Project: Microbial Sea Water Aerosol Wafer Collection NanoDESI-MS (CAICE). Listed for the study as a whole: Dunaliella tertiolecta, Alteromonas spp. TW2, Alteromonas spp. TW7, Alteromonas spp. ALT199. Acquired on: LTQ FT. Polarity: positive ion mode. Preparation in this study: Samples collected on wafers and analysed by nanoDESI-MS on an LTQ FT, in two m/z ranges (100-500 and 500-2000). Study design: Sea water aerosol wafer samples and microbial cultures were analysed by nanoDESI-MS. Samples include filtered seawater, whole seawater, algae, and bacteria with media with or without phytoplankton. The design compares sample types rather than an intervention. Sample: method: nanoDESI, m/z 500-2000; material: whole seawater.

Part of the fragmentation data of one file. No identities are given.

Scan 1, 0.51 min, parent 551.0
pic 298.4 / 100
pic 299.4 / 20
pic 495.3 / 11
pic 533.4 / 2

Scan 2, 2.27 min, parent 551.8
pic 298.3 / 100
pic 299.4 / 23
pic 425.3 / 4
pic 495.3 / 18
pic 496.3 / 6
pic 533.3 / 4

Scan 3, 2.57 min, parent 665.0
pic 551.2 / 10
pic 552.3 / 19
pic 607.3 / 59
pic 608.4 / 100
pic 609.4 / 18
pic 647.3 / 4

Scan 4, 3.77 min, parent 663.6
pic 551.3 / 28
pic 552.2 / 4
pic 603.5 / 2
pic 607.2 / 100
pic 608.3 / 16

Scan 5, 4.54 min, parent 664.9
pic 551.3 / 16
pic 552.3 / 10
pic 607.2 / 100
pic 608.3 / 50
pic 609.3 / 7

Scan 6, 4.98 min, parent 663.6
pic 551.3 / 26
pic 552.3 / 6
pic 607.3 / 100
pic 608.3 / 23

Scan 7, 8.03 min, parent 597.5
pic 409.3 / 3
pic 435.2 / 100
pic 436.2 / 15
pic 509.3 / 12
pic 579.3 / 16

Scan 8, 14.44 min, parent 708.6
pic 607.4 / 7
pic 663.4 / 100
pic 664.4 / 40

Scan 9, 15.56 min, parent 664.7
pic 551.3 / 21
pic 552.3 / 12
pic 607.2 / 100
pic 608.2 / 51
pic 609.4 / 2
